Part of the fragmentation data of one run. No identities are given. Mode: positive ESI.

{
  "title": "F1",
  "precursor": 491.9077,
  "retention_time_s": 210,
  "mz": [102.050, 129.096, 130.080, 147.105, 157.054, 186.115, 187.099, 189.079, 226.143, 244.153, 245.156, 272.073, 283.126, 290.082, 301.137, 357.235, 396.203, 414.214],
  "ab": [18, 73, 15, 28, 13, 13, 19, 13, 19, 100, 15, 15, 18, 20, 18, 13, 21, 26]
}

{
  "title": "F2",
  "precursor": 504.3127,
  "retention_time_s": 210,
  "mz": [110.066, 129.096, 133.080, 136.068, 141.058, 143.113, 159.080, 167.077, 183.138, 216.081, 223.097, 244.154, 272.156, 287.135, 341.166, 415.214, 440.237, 459.254],
  "ab": [47, 100, 43, 33, 29, 26, 24, 26, 25, 22, 39, 27, 22, 23, 26, 30, 23, 26]
}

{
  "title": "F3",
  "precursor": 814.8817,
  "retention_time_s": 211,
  "mz": [110.065, 129.096, 136.071, 171.068, 201.114, 226.143, 284.110, 286.124, 298.126, 327.148, 337.129, 355.142, 383.169, 456.189, 471.306, 474.195, 773.396, 814.875],
  "ab": [50, 50, 74, 65, 85, 100, 54, 77, 52, 57, 56, 48, 79, 73, 93, 50, 47, 80]
}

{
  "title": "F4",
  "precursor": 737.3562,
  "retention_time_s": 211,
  "mz": [129.097, 130.098, 147.106, 186.115, 226.143, 244.154, 245.157, 283.125, 301.136, 302.135, 357.231, 396.206, 414.213, 415.215, 456.297, 513.277, 514.280, 737.360],
  "ab": [70, 9, 13, 14, 18, 100, 14, 22, 29, 11, 17, 26, 44, 13, 9, 23, 8, 51]
}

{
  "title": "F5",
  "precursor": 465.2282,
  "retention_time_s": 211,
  "mz": [110.065, 120.075, 127.044, 129.095, 130.081, 136.070, 141.094, 147.106, 169.089, 173.045, 173.120, 187.098, 188.102, 207.118, 215.095, 226.143, 244.153, 284.112],
  "ab": [41, 37, 29, 84, 27, 35, 29, 56, 23, 20, 37, 64, 23, 22, 47, 22, 100, 31]
}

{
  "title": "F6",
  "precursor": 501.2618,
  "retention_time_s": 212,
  "mz": [118.081, 129.096, 155.110, 158.085, 183.140, 187.062, 189.114, 200.166, 216.087, 242.101, 258.095, 286.126, 299.194, 341.169, 368.211, 414.215, 457.255, 485.248],
  "ab": [43, 100, 48, 36, 43, 34, 56, 41, 36, 37, 68, 37, 33, 36, 37, 41, 34, 90]
}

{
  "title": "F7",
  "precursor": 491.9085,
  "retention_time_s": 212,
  "mz": [102.051, 129.096, 147.106, 157.053, 175.063, 186.114, 187.099, 189.078, 226.144, 244.154, 245.158, 272.075, 283.126, 290.083, 301.135, 370.153, 396.206, 414.213],
  "ab": [18, 66, 29, 15, 12, 14, 22, 15, 15, 100, 18, 19, 27, 27, 18, 16, 19, 32]
}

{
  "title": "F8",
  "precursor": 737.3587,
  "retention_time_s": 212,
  "mz": [129.097, 147.106, 186.114, 196.098, 226.143, 244.154, 245.156, 283.124, 301.136, 357.230, 386.220, 396.202, 400.198, 414.213, 415.215, 513.278, 605.204, 737.360],
  "ab": [90, 16, 22, 11, 15, 100, 12, 44, 36, 14, 9, 25, 11, 45, 13, 32, 14, 69]
}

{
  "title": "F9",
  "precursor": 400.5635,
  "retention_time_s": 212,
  "mz": [128.101, 129.096, 130.080, 143.111, 147.106, 155.111, 157.089, 171.105, 173.120, 174.124, 200.130, 201.113, 228.123, 242.173, 262.127, 281.184, 299.193, 327.190],
  "ab": [15, 78, 17, 70, 15, 14, 10, 33, 100, 11, 8, 21, 21, 15, 23, 8, 9, 9]
}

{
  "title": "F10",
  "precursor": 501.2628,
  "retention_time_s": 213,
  "mz": [118.081, 129.097, 141.059, 155.111, 158.085, 183.141, 187.063, 189.114, 200.166, 216.088, 240.123, 242.103, 258.096, 286.126, 368.212, 371.174, 414.216, 485.250],
  "ab": [32, 100, 20, 25, 26, 30, 34, 27, 21, 30, 19, 21, 43, 27, 19, 22, 25, 48]
}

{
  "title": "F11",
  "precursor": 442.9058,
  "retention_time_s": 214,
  "mz": [129.096, 130.080, 147.106, 169.125, 182.122, 187.099, 189.078, 197.118, 215.128, 217.072, 230.138, 248.149, 316.182, 330.150, 344.176, 345.179, 361.229, 441.224],
  "ab": [25, 14, 20, 16, 13, 23, 38, 15, 18, 71, 13, 38, 14, 28, 100, 18, 12, 33]
}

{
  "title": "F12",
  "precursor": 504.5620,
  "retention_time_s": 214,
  "mz": [102.051, 104.049, 129.097, 130.080, 136.069, 147.107, 171.068, 187.063, 199.061, 217.071, 219.070, 227.056, 230.139, 233.083, 245.066, 247.064, 310.162, 424.199],
  "ab": [25, 14, 100, 13, 32, 16, 31, 12, 13, 16, 28, 14, 17, 13, 31, 12, 20, 15]
}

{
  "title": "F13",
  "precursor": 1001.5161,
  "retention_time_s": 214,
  "mz": [129.096, 200.169, 226.106, 240.125, 285.003, 371.177, 414.213, 457.260, 467.227, 570.344, 598.327, 599.330, 640.262, 699.369, 884.443, 885.443, 984.502, 1001.518],
  "ab": [14, 5, 5, 5, 5, 6, 6, 5, 5, 7, 15, 7, 5, 10, 8, 7, 5, 100]
}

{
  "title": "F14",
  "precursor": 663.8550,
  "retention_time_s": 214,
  "mz": [110.066, 127.081, 129.096, 136.073, 147.106, 155.075, 200.130, 248.150, 252.122, 266.177, 294.168, 361.228, 383.210, 384.217, 622.002, 623.302, 624.313, 663.859],
  "ab": [21, 19, 100, 15, 26, 15, 19, 53, 19, 16, 21, 15, 21, 15, 18, 15, 14, 93]
}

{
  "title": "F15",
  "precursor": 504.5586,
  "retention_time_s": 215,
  "mz": [102.049, 104.047, 110.065, 114.050, 129.095, 136.069, 147.105, 169.125, 171.068, 181.053, 199.060, 219.068, 230.137, 233.082, 245.064, 250.105, 310.162, 424.198],
  "ab": [25, 17, 17, 10, 100, 27, 19, 10, 14, 14, 12, 24, 16, 10, 13, 10, 9, 15]
}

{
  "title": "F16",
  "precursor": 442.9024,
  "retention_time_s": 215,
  "mz": [126.047, 129.096, 136.070, 147.104, 155.072, 169.124, 187.097, 189.077, 197.116, 199.173, 215.127, 217.070, 248.147, 313.135, 330.151, 344.173, 345.181, 441.223],
  "ab": [15, 50, 13, 29, 14, 24, 25, 28, 14, 13, 15, 60, 32, 15, 21, 100, 16, 24]
}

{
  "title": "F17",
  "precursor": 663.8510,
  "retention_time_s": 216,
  "mz": [102.051, 110.064, 126.045, 129.096, 130.081, 153.058, 167.112, 197.115, 212.093, 217.069, 226.105, 226.142, 227.053, 245.062, 248.148, 383.206, 621.994, 663.851],
  "ab": [22, 29, 22, 100, 24, 20, 22, 23, 25, 22, 22, 21, 33, 25, 34, 27, 39, 55]
}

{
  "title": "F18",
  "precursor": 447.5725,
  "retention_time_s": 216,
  "mz": [102.050, 129.096, 130.080, 141.095, 147.105, 155.073, 169.090, 181.124, 189.076, 197.118, 201.114, 215.127, 217.070, 248.146, 330.149, 340.180, 358.189, 359.193],
  "ab": [12, 25, 14, 15, 20, 16, 13, 22, 30, 13, 23, 19, 61, 32, 24, 26, 100, 22]
}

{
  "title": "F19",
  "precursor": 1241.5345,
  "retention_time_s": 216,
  "mz": [129.092, 130.093, 213.071, 226.099, 240.118, 244.109, 313.162, 337.121, 344.102, 355.130, 356.140, 373.141, 374.145, 491.170, 619.254, 946.386, 993.452, 1241.533],
  "ab": [100, 12, 7, 35, 9, 27, 10, 9, 7, 14, 10, 12, 7, 9, 7, 9, 8, 57]
}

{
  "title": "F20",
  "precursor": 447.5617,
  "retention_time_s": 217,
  "mz": [127.077, 129.091, 130.076, 141.092, 147.099, 155.068, 169.119, 189.071, 201.105, 215.121, 217.065, 248.139, 257.138, 330.138, 340.172, 358.178, 359.181, 361.212],
  "ab": [16, 35, 17, 21, 27, 21, 27, 45, 18, 20, 73, 47, 15, 26, 14, 100, 27, 16]
}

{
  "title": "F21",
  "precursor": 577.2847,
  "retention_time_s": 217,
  "mz": [120.072, 129.091, 141.092, 157.084, 169.083, 172.058, 173.114, 185.079, 185.149, 186.108, 213.070, 215.121, 216.082, 244.111, 284.100, 285.131, 354.146, 577.283],
  "ab": [15, 100, 19, 18, 18, 29, 24, 19, 16, 23, 15, 26, 17, 20, 21, 20, 20, 27]
}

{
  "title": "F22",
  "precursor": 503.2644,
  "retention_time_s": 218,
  "mz": [110.062, 129.092, 130.074, 133.076, 136.065, 141.055, 141.089, 147.100, 157.085, 158.079, 159.065, 173.112, 185.149, 187.127, 188.055, 216.078, 252.077, 313.088],
  "ab": [21, 100, 14, 40, 16, 19, 18, 42, 22, 21, 21, 17, 27, 17, 34, 27, 14, 19]
}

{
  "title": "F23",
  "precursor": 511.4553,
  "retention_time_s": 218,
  "mz": [102.045, 110.060, 115.075, 129.089, 130.052, 132.067, 136.062, 159.076, 160.078, 170.042, 175.101, 186.105, 266.097, 269.097, 287.106, 304.131, 417.202, 488.233],
  "ab": [9, 26, 9, 15, 11, 11, 28, 100, 11, 8, 32, 9, 11, 11, 10, 24, 21, 25]
}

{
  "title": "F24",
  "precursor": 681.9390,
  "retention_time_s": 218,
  "mz": [110.060, 115.075, 129.089, 130.051, 132.067, 136.063, 159.075, 160.079, 170.042, 175.101, 186.103, 209.081, 258.091, 266.097, 337.162, 439.688, 488.232, 681.939],
  "ab": [25, 12, 21, 13, 11, 10, 100, 15, 8, 20, 11, 11, 8, 9, 8, 8, 11, 16]
}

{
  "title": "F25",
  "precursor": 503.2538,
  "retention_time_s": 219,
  "mz": [110.060, 129.088, 133.072, 141.087, 147.098, 157.082, 159.075, 169.081, 177.094, 181.043, 185.074, 185.147, 186.104, 188.051, 205.077, 216.076, 226.095, 284.094],
  "ab": [26, 98, 78, 23, 16, 34, 35, 18, 18, 15, 25, 71, 17, 100, 41, 27, 21, 15]
}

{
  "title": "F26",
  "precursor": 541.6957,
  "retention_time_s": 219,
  "mz": [110.060, 132.088, 136.072, 166.044, 181.089, 184.088, 192.057, 203.118, 209.082, 210.086, 212.081, 238.095, 308.140, 351.167, 423.152, 467.140, 538.170, 539.171],
  "ab": [25, 13, 10, 14, 26, 10, 32, 14, 100, 14, 42, 31, 24, 13, 13, 12, 48, 13]
}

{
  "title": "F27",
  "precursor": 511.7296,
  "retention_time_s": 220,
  "mz": [102.049, 110.066, 115.081, 116.064, 129.096, 132.074, 136.068, 157.125, 159.083, 160.086, 170.051, 175.109, 209.089, 266.110, 269.109, 304.145, 417.221, 488.254],
  "ab": [16, 33, 12, 11, 21, 16, 36, 11, 100, 11, 11, 35, 12, 12, 14, 26, 22, 31]
}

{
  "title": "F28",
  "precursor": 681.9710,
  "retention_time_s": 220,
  "mz": [110.065, 115.080, 129.095, 130.057, 132.073, 143.074, 159.083, 160.085, 175.109, 186.113, 187.075, 209.091, 226.108, 266.111, 413.226, 488.254, 550.281, 681.963],
  "ab": [24, 14, 32, 10, 17, 11, 100, 13, 26, 16, 9, 14, 8, 11, 9, 15, 9, 9]
}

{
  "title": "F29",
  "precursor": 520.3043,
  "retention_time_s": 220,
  "mz": [110.065, 120.074, 127.080, 129.096, 133.079, 134.082, 136.067, 155.073, 159.082, 169.124, 175.110, 177.102, 197.116, 214.145, 217.068, 284.143, 413.182, 503.276],
  "ab": [30, 22, 48, 40, 100, 16, 15, 28, 16, 30, 19, 84, 33, 15, 18, 17, 15, 26]
}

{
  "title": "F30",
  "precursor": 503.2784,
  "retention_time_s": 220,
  "mz": [110.066, 120.072, 129.095, 133.077, 136.069, 147.103, 159.082, 169.122, 177.100, 183.103, 185.083, 186.115, 188.059, 201.112, 226.108, 228.120, 229.103, 284.108],
  "ab": [65, 31, 100, 55, 48, 39, 45, 35, 31, 29, 30, 29, 38, 26, 38, 27, 29, 33]
}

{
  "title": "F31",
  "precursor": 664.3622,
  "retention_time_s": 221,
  "mz": [110.065, 129.095, 185.082, 202.107, 205.087, 212.088, 213.074, 230.102, 242.174, 256.149, 262.128, 294.130, 311.156, 312.136, 383.171, 432.220, 621.995, 664.365],
  "ab": [42, 98, 37, 42, 44, 71, 38, 60, 34, 37, 64, 34, 47, 41, 42, 52, 100, 40]
}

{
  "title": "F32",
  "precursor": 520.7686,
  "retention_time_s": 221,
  "mz": [126.047, 127.079, 129.095, 133.078, 155.071, 169.122, 189.073, 197.115, 217.067, 248.144, 252.116, 284.140, 298.119, 330.143, 395.165, 413.175, 474.296, 498.261],
  "ab": [16, 100, 22, 17, 87, 54, 20, 46, 39, 41, 20, 33, 18, 36, 22, 61, 16, 26]
}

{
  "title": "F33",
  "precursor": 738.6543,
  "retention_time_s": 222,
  "mz": [110.063, 120.072, 129.094, 136.065, 195.074, 200.090, 204.119, 235.101, 237.107, 238.109, 265.100, 363.154, 382.166, 398.189, 400.133, 412.159, 563.252, 653.316],
  "ab": [29, 21, 25, 18, 16, 8, 10, 28, 100, 12, 38, 13, 7, 22, 8, 9, 11, 8]
}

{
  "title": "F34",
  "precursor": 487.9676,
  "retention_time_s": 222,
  "mz": [110.064, 111.085, 120.073, 129.094, 132.069, 136.068, 157.121, 159.097, 171.101, 183.136, 185.080, 186.113, 187.094, 197.114, 215.123, 219.131, 229.102, 235.100],
  "ab": [51, 22, 37, 60, 18, 26, 21, 23, 27, 32, 18, 18, 100, 20, 21, 19, 22, 24]
}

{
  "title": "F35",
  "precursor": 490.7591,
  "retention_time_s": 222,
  "mz": [110.063, 120.073, 129.093, 130.077, 132.071, 136.069, 155.069, 157.121, 175.108, 183.138, 187.094, 187.128, 188.099, 211.132, 213.071, 228.121, 229.135, 243.114],
  "ab": [33, 20, 59, 16, 16, 26, 20, 19, 12, 28, 100, 16, 15, 13, 13, 12, 16, 12]
}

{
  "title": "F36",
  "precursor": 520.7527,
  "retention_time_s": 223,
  "mz": [127.074, 147.098, 155.066, 169.117, 197.109, 217.060, 248.135, 252.108, 266.122, 284.132, 298.109, 330.133, 361.208, 385.169, 395.152, 413.162, 414.163, 498.242],
  "ab": [100, 14, 73, 53, 37, 34, 30, 13, 10, 28, 16, 28, 10, 10, 19, 50, 11, 13]
}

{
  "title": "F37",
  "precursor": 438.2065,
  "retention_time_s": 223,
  "mz": [110.061, 129.089, 136.069, 141.052, 143.103, 157.081, 158.078, 171.096, 171.132, 181.089, 186.069, 192.058, 199.123, 209.081, 228.111, 257.099, 266.134, 310.145],
  "ab": [100, 58, 17, 18, 22, 22, 19, 35, 83, 21, 44, 18, 27, 40, 65, 23, 42, 27]
}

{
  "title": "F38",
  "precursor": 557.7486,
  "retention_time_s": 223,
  "mz": [102.043, 110.060, 120.069, 129.089, 136.062, 141.089, 162.085, 169.079, 173.111, 183.131, 201.067, 203.082, 235.092, 237.101, 238.099, 244.073, 326.132, 461.193],
  "ab": [42, 88, 67, 100, 65, 30, 28, 37, 39, 60, 30, 31, 35, 70, 37, 33, 30, 39]
}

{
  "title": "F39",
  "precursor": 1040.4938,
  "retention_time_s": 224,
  "mz": [155.067, 252.108, 294.148, 316.084, 351.169, 387.110, 438.191, 474.278, 549.208, 652.306, 662.284, 680.291, 681.292, 793.363, 794.371, 894.397, 1022.476, 1040.493],
  "ab": [6, 6, 7, 4, 3, 5, 3, 8, 3, 4, 3, 9, 5, 12, 4, 3, 3, 100]
}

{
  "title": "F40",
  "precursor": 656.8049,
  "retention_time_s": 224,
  "mz": [110.061, 129.090, 136.063, 157.083, 171.132, 186.068, 199.124, 200.124, 209.079, 228.112, 247.085, 257.098, 263.112, 266.132, 310.144, 327.168, 447.194, 656.805],
  "ab": [18, 43, 20, 18, 100, 17, 39, 27, 24, 26, 33, 18, 31, 31, 18, 23, 27, 22]
}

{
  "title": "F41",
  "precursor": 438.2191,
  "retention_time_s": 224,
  "mz": [110.063, 129.093, 141.055, 143.108, 158.081, 159.064, 171.100, 171.137, 186.075, 187.057, 199.130, 209.089, 228.119, 257.106, 258.091, 266.141, 286.120, 310.157],
  "ab": [90, 100, 26, 53, 24, 21, 51, 54, 46, 39, 21, 27, 35, 28, 27, 30, 49, 25]
}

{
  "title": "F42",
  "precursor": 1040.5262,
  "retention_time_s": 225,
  "mz": [127.076, 155.070, 226.105, 252.117, 294.159, 316.092, 323.186, 387.121, 474.295, 475.299, 549.230, 567.234, 652.318, 680.314, 681.312, 793.385, 894.438, 1040.526],
  "ab": [6, 8, 3, 6, 7, 7, 6, 5, 7, 4, 4, 4, 7, 15, 3, 10, 6, 100]
}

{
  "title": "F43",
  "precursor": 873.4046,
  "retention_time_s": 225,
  "mz": [216.083, 258.090, 286.119, 287.115, 329.161, 357.150, 371.165, 404.184, 440.185, 442.234, 470.229, 553.260, 571.267, 685.307, 739.311, 756.334, 757.335, 873.407],
  "ab": [33, 26, 53, 33, 24, 59, 37, 38, 22, 37, 45, 22, 39, 21, 23, 60, 24, 100]
}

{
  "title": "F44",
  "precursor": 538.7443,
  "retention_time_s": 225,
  "mz": [102.048, 104.046, 120.072, 129.093, 130.076, 130.094, 147.103, 173.079, 197.114, 201.072, 209.078, 213.072, 215.125, 216.120, 226.103, 240.118, 244.111, 260.178],
  "ab": [12, 8, 13, 100, 10, 7, 15, 10, 8, 11, 14, 18, 18, 9, 23, 17, 18, 8]
}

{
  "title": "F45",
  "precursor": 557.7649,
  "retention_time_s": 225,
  "mz": [101.065, 110.063, 120.072, 126.048, 129.094, 130.046, 136.066, 146.083, 159.080, 171.066, 171.098, 175.107, 186.113, 199.053, 215.122, 223.092, 355.136, 370.667],
  "ab": [27, 47, 28, 23, 46, 23, 100, 35, 25, 24, 30, 33, 28, 24, 28, 27, 24, 25]
}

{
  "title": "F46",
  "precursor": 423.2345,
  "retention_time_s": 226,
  "mz": [117.060, 129.095, 130.079, 145.052, 147.105, 157.125, 173.119, 185.118, 201.112, 226.106, 244.115, 256.152, 260.181, 272.145, 273.146, 331.214, 343.178, 402.248],
  "ab": [16, 42, 28, 28, 56, 22, 90, 28, 100, 14, 13, 15, 37, 74, 13, 24, 25, 20]
}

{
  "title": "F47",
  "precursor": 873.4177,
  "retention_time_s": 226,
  "mz": [129.096, 216.086, 258.095, 286.122, 287.119, 357.156, 371.169, 404.190, 440.189, 442.240, 470.236, 553.268, 571.274, 739.319, 756.346, 757.343, 856.394, 873.416],
  "ab": [39, 37, 60, 100, 44, 92, 83, 46, 45, 46, 69, 48, 48, 38, 79, 41, 41, 97]
}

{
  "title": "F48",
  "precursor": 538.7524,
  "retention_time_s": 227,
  "mz": [102.051, 110.065, 120.073, 129.095, 130.079, 147.105, 173.083, 173.120, 185.082, 201.075, 209.080, 213.074, 215.127, 216.124, 226.106, 240.121, 244.115, 260.180],
  "ab": [10, 12, 10, 100, 14, 13, 10, 10, 15, 11, 13, 19, 12, 11, 23, 27, 17, 11]
}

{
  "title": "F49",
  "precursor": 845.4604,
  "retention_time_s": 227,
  "mz": [129.094, 156.066, 173.120, 201.112, 244.114, 313.131, 331.145, 331.216, 398.217, 402.244, 426.208, 497.245, 515.255, 568.278, 586.284, 602.347, 699.371, 845.460],
  "ab": [9, 6, 5, 6, 4, 9, 11, 15, 4, 8, 6, 5, 6, 8, 13, 5, 5, 100]
}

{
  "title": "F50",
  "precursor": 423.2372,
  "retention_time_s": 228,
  "mz": [117.059, 129.095, 130.080, 145.052, 147.104, 157.126, 173.119, 185.118, 187.098, 201.113, 202.114, 244.116, 256.154, 260.183, 272.146, 331.212, 343.180, 402.249],
  "ab": [21, 40, 38, 33, 47, 24, 80, 28, 12, 100, 15, 19, 17, 36, 63, 20, 23, 13]
}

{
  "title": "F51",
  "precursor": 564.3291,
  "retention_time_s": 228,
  "mz": [120.076, 129.095, 133.081, 136.068, 155.073, 169.124, 177.103, 197.118, 201.110, 217.071, 248.149, 294.166, 330.149, 413.183, 492.266, 492.771, 526.262, 547.307],
  "ab": [24, 86, 100, 31, 35, 29, 48, 33, 37, 24, 65, 27, 29, 35, 83, 35, 24, 28]
}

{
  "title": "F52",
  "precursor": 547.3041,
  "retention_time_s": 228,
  "mz": [110.065, 120.075, 127.078, 129.095, 130.043, 133.080, 136.070, 141.097, 143.108, 147.070, 159.070, 175.110, 177.104, 187.060, 200.127, 207.102, 213.077, 231.089],
  "ab": [39, 77, 36, 100, 41, 99, 50, 32, 39, 44, 67, 53, 41, 51, 36, 33, 53, 34]
}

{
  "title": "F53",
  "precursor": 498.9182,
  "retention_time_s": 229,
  "mz": [110.066, 129.096, 132.094, 136.069, 155.073, 166.053, 199.099, 201.115, 203.127, 209.127, 220.095, 223.142, 227.091, 237.122, 240.120, 251.138, 350.198, 451.239],
  "ab": [69, 64, 38, 20, 21, 66, 23, 35, 17, 24, 36, 23, 27, 100, 29, 29, 30, 31]
}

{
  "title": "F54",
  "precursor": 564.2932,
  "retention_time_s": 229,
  "mz": [127.080, 129.096, 147.105, 155.073, 169.125, 197.119, 201.112, 217.071, 248.149, 284.147, 330.148, 413.181, 443.747, 492.268, 492.771, 493.267, 498.264, 526.262],
  "ab": [25, 51, 37, 32, 55, 31, 26, 46, 49, 32, 35, 58, 20, 100, 51, 21, 24, 42]
}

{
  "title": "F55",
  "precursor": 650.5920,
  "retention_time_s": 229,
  "mz": [120.074, 129.096, 130.078, 136.067, 143.111, 147.106, 155.076, 171.107, 171.140, 186.113, 201.115, 211.131, 226.109, 244.153, 270.167, 357.237, 358.184, 517.233],
  "ab": [15, 100, 22, 15, 43, 17, 21, 17, 15, 20, 15, 13, 15, 46, 28, 17, 18, 13]
}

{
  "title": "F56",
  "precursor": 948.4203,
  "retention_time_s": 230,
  "mz": [129.096, 133.057, 169.090, 187.066, 187.095, 189.076, 201.116, 227.055, 245.064, 258.098, 286.132, 288.103, 301.135, 316.099, 316.139, 387.134, 388.133, 814.338],
  "ab": [30, 15, 26, 17, 12, 13, 12, 36, 46, 16, 13, 28, 20, 100, 12, 89, 14, 16]
}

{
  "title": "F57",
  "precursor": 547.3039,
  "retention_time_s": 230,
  "mz": [102.048, 110.066, 127.081, 129.096, 133.082, 136.071, 141.059, 141.096, 143.111, 159.069, 171.104, 187.061, 189.079, 197.113, 199.057, 201.111, 213.078, 216.086],
  "ab": [53, 100, 27, 84, 34, 36, 38, 24, 42, 42, 25, 27, 27, 26, 30, 36, 37, 27]
}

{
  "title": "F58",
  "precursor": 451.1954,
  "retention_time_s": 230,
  "mz": [102.050, 110.066, 120.074, 129.096, 130.078, 136.069, 143.111, 156.070, 157.093, 169.088, 173.118, 181.096, 192.067, 199.099, 201.112, 209.091, 281.102, 322.171],
  "ab": [10, 26, 100, 36, 12, 19, 45, 13, 10, 12, 18, 10, 10, 10, 11, 19, 12, 10]
}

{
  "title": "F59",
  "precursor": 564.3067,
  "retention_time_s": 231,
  "mz": [127.084, 129.099, 130.083, 145.058, 147.109, 169.130, 197.124, 217.077, 242.108, 248.154, 284.154, 330.158, 413.193, 443.755, 492.281, 492.782, 498.283, 526.274],
  "ab": [27, 28, 23, 22, 31, 58, 42, 41, 23, 69, 32, 40, 61, 27, 100, 63, 22, 44]
}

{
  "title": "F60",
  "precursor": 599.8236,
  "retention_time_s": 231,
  "mz": [110.068, 127.083, 129.099, 141.061, 155.078, 169.127, 187.066, 197.122, 198.083, 217.077, 248.155, 258.102, 284.152, 413.191, 474.314, 492.278, 492.779, 526.273],
  "ab": [36, 57, 74, 36, 70, 36, 29, 37, 43, 43, 57, 36, 31, 75, 33, 100, 33, 50]
}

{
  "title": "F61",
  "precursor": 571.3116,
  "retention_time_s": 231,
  "mz": [110.068, 129.099, 136.072, 147.109, 157.089, 159.073, 169.130, 187.103, 197.124, 199.102, 207.109, 217.077, 248.154, 330.160, 413.191, 492.283, 492.780, 569.300],
  "ab": [28, 47, 25, 35, 19, 26, 23, 25, 21, 19, 21, 25, 23, 19, 30, 40, 36, 100]
}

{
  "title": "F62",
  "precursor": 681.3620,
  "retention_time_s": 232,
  "mz": [120.077, 129.100, 136.072, 223.102, 251.096, 309.687, 337.680, 358.205, 385.193, 386.200, 397.235, 425.725, 434.725, 435.229, 483.256, 531.771, 575.280, 674.346],
  "ab": [36, 37, 100, 39, 38, 36, 50, 55, 49, 68, 55, 35, 78, 33, 98, 35, 45, 74]
}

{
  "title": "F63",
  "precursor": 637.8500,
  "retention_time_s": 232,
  "mz": [110.069, 129.100, 130.045, 136.074, 173.126, 183.144, 226.148, 247.158, 261.153, 293.149, 295.682, 309.680, 342.688, 343.185, 391.211, 439.735, 440.239, 587.319],
  "ab": [80, 100, 42, 73, 45, 64, 59, 46, 53, 45, 55, 69, 83, 53, 85, 100, 40, 45]
}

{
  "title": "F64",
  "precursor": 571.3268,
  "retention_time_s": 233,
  "mz": [127.086, 129.103, 147.113, 155.081, 159.076, 169.133, 197.128, 217.081, 248.160, 256.127, 330.164, 395.193, 413.205, 492.291, 492.793, 493.296, 526.285, 569.311],
  "ab": [23, 44, 23, 24, 31, 41, 32, 26, 64, 21, 29, 23, 49, 100, 46, 26, 35, 38]
}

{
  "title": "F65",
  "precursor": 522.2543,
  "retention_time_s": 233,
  "mz": [110.072, 120.080, 129.102, 136.076, 138.065, 147.112, 156.079, 195.086, 199.106, 213.095, 215.112, 217.132, 225.099, 227.105, 235.119, 237.124, 285.133, 441.191],
  "ab": [100, 54, 38, 34, 11, 17, 12, 23, 12, 15, 12, 11, 12, 12, 22, 29, 11, 12]
}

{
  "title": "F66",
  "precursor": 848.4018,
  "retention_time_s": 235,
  "mz": [129.102, 147.113, 159.073, 199.106, 213.087, 226.119, 240.132, 244.129, 262.139, 344.130, 373.173, 409.205, 415.164, 544.213, 585.241, 725.860, 838.885, 848.405],
  "ab": [100, 11, 8, 11, 13, 42, 11, 44, 10, 10, 9, 13, 13, 8, 9, 8, 10, 40]
}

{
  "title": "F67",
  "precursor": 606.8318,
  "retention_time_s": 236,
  "mz": [127.083, 129.098, 133.083, 145.093, 147.109, 155.077, 169.128, 173.089, 212.098, 217.076, 240.093, 248.154, 252.127, 330.158, 413.192, 492.281, 492.783, 526.274],
  "ab": [99, 43, 35, 33, 25, 100, 32, 33, 55, 30, 32, 62, 26, 42, 39, 71, 42, 36]
}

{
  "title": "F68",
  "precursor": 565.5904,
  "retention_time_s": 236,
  "mz": [102.053, 110.069, 129.099, 136.072, 137.073, 187.103, 197.124, 201.081, 213.083, 215.096, 215.133, 226.113, 240.128, 244.124, 251.096, 262.133, 344.118, 409.198],
  "ab": [16, 11, 100, 61, 11, 10, 25, 10, 22, 16, 37, 25, 13, 20, 25, 16, 10, 13]
}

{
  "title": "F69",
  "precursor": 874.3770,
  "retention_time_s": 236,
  "mz": [184.103, 186.082, 212.098, 215.098, 283.132, 301.139, 317.174, 330.122, 331.126, 351.193, 385.164, 396.213, 397.200, 414.225, 415.227, 644.220, 743.282, 874.375],
  "ab": [6, 7, 40, 5, 32, 5, 6, 49, 7, 5, 6, 6, 17, 100, 23, 5, 10, 27]
}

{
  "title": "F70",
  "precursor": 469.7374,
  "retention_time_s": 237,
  "mz": [110.068, 111.071, 120.077, 127.084, 129.099, 136.072, 147.109, 173.124, 176.104, 183.108, 187.102, 195.079, 201.115, 209.098, 231.109, 235.109, 237.127, 280.133],
  "ab": [100, 30, 75, 36, 53, 46, 21, 22, 22, 29, 25, 25, 38, 24, 30, 21, 24, 65]
}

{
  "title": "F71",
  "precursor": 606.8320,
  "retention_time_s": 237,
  "mz": [127.084, 129.100, 145.095, 155.077, 169.131, 173.087, 197.124, 212.099, 217.076, 240.092, 248.154, 284.153, 330.156, 413.193, 444.258, 492.279, 492.784, 526.274],
  "ab": [58, 37, 18, 100, 35, 26, 22, 35, 23, 24, 58, 19, 34, 32, 21, 63, 35, 24]
}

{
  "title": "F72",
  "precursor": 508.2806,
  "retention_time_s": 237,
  "mz": [129.100, 132.099, 143.113, 155.114, 158.089, 183.145, 200.170, 203.133, 216.092, 240.132, 242.109, 258.100, 271.206, 286.138, 299.198, 341.175, 371.180, 485.260],
  "ab": [100, 91, 25, 33, 26, 37, 25, 34, 28, 36, 36, 36, 30, 39, 28, 28, 23, 36]
}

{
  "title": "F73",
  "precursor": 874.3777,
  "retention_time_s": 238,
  "mz": [167.076, 212.098, 283.131, 317.170, 330.122, 331.125, 382.199, 396.213, 397.202, 414.225, 415.228, 416.230, 427.170, 433.160, 545.262, 672.254, 743.277, 874.381],
  "ab": [7, 44, 39, 6, 49, 7, 6, 7, 17, 100, 20, 6, 8, 7, 7, 6, 10, 20]
}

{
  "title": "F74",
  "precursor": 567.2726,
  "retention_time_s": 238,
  "mz": [110.068, 120.076, 129.062, 129.099, 130.082, 136.073, 169.093, 187.103, 197.123, 213.084, 215.098, 215.133, 226.115, 240.127, 251.097, 279.091, 378.156, 409.199],
  "ab": [23, 25, 19, 96, 23, 100, 15, 28, 43, 17, 25, 45, 27, 17, 59, 16, 15, 16]
}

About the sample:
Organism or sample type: Homo sapiens
Mass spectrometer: maXis
Study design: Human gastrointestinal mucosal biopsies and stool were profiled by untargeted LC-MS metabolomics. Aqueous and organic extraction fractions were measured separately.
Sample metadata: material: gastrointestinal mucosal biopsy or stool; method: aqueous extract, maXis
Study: Human dataset
MassIVE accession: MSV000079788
